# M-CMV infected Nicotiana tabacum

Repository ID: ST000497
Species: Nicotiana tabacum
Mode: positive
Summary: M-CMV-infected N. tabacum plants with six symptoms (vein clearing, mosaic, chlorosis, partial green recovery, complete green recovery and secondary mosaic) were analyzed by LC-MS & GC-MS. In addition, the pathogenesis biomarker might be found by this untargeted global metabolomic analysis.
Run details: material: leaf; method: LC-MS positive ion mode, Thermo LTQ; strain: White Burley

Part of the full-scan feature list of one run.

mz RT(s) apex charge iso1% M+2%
478.4 33 3.6e4 - - -
531.0 33 3.3e4 - - -
466.4 33 3.3e4 - - -
489.4 33 3.0e4 1 51 -
707.8 33 2.8e4 - - -
432.9 33 2.8e4 - - -
364.7 33 2.7e4 - - -
553.7 33 2.7e4 1 58 -
423.6 33 2.6e4 - - -
362.2 33 2.5e4 - - -
287.9 33 2.5e4 - - -
673.9 33 2.4e4 - - -
474.9 33 2.3e4 - - -
610.3 33 2.3e4 - - -
602.5 33 2.2e4 1 56 -
671.0 33 2.2e4 1 69 -
561.0 33 2.1e4 - - -
801.8 33 2.1e4 1 64 -
702.1 33 2.1e4 - - -
753.8 33 2.0e4 - - -
532.8 33 2.0e4 - - -
830.7 33 2.0e4 - - -
718.3 33 2.0e4 - - -
573.7 33 1.9e4 - - -
649.6 33 1.9e4 - - -
572.2 33 1.9e4 - - -
570.3 33 1.9e4 - - -
273.9 33 1.8e4 - - -
586.8 33 1.8e4 - - -
735.2 33 1.8e4 - - -
874.1 33 1.8e4 - - -
767.8 33 1.7e4 1 71 -
683.0 33 1.7e4 - - -
691.1 33 1.7e4 - - -
643.2 33 1.6e4 - - -
758.1 33 1.4e4 - - -
620.0 33 1.4e4 - - -
468.5 33 1.4e4 - - -
612.3 33 1.4e4 - - -
425.9 33 1.4e4 - - -
